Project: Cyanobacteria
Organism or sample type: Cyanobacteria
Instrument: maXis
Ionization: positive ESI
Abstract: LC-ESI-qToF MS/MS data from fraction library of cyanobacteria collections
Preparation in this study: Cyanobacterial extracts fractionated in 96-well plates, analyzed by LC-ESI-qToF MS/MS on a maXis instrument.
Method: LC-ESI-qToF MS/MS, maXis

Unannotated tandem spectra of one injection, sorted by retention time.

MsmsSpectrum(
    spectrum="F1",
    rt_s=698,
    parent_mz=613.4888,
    ms2=[(227.0655,24),(254.1877,13),(333.3621,20),(335.3369,17),(355.2396,22),(356.2438,13),(569.6602,30),(610.4878,20),(610.7901,29),(610.9557,24),(611.7169,23),(611.7955,100),(611.9332,25),(613.4951,14)]
)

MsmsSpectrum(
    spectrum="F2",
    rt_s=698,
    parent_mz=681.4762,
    ms2=[(226.9420,4),(323.3381,4),(548.6777,4),(556.7222,5),(597.7374,4),(600.6713,4),(613.7750,100),(614.7789,62),(615.7838,19),(667.8451,5),(677.8630,3),(678.7900,4),(678.8593,5),(679.8378,10)]
)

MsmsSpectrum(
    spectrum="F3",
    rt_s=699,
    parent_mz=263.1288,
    ms2=[(107.1412,39),(123.1408,28),(149.1663,30),(160.1702,49),(176.8764,28),(252.9900,38),(261.2565,100)]
)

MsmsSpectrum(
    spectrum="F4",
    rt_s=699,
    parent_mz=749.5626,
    ms2=[(135.0703,5),(159.0414,9),(279.3244,4),(366.1914,5),(519.6137,6),(521.6192,8),(552.7142,5),(613.7742,100),(614.7768,33),(615.7897,15),(709.7228,4),(746.1942,4),(747.2111,10),(747.9189,6)]
)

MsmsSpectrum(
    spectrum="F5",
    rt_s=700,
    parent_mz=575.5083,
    ms2=[(145.1786,19),(303.2200,14),(345.3334,14),(391.3650,15),(456.5607,13),(492.7787,16),(502.7258,16),(532.2329,14),(535.6279,25),(548.5369,14),(569.9815,14),(572.8349,18),(573.6656,14),(573.7638,100)]
)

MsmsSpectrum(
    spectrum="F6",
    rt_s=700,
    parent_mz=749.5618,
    ms2=[(159.0348,5),(159.0833,4),(413.4643,3),(494.5757,4),(547.6512,4),(612.4576,4),(612.7197,5),(613.7737,100),(614.7785,41),(615.7862,14),(616.7809,5),(747.1996,9),(747.9117,5),(747.9925,5)]
)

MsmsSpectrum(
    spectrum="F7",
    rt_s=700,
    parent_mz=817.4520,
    ms2=[(72.0534,6),(137.9030,6),(159.0412,32),(197.1770,7),(227.0611,100),(228.0677,10),(229.0686,7),(229.1966,6),(412.3639,6),(461.4702,6),(613.7725,8),(614.7814,6),(749.9290,8),(813.9969,7)]
)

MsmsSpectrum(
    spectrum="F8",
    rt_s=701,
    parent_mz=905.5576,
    ms2=[(462.4268,14),(521.4701,13),(522.4759,17),(565.5119,19),(593.5551,20),(608.5590,15),(609.5555,14),(624.5547,28),(625.5645,31),(901.9828,23),(902.0662,21),(902.9819,50),(903.0725,27),(903.9983,100)]
)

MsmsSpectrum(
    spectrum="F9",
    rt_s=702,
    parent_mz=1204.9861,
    ms2=[(611.7878,2),(613.7732,100),(614.7780,60),(615.7797,12)]
)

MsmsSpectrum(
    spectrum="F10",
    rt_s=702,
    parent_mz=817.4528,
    ms2=[(108.1325,9),(159.0393,39),(216.1648,9),(227.0600,100),(515.5103,9),(519.6093,10),(547.6846,9),(577.7268,10),(595.6699,9),(613.7733,11),(614.7728,9),(776.7352,9),(799.5663,9),(814.9752,11)]
)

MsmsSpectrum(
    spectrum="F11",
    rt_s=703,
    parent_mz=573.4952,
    ms2=[(91.1022,42),(95.1336,37),(161.2088,48),(208.7941,36),(280.3311,61),(377.3575,36),(540.5975,45),(567.1242,37),(568.8987,36),(569.7888,39),(570.6600,36),(571.7021,61),(571.7770,100),(573.4963,42)]
)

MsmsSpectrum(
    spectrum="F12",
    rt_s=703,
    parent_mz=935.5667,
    ms2=[(505.4752,16),(519.4809,36),(520.4931,42),(521.5132,17),(548.5482,20),(576.5464,18),(594.5381,14),(606.5684,33),(635.5912,100),(636.5936,39),(707.6499,21),(932.0545,20),(933.9549,14),(934.0303,14)]
)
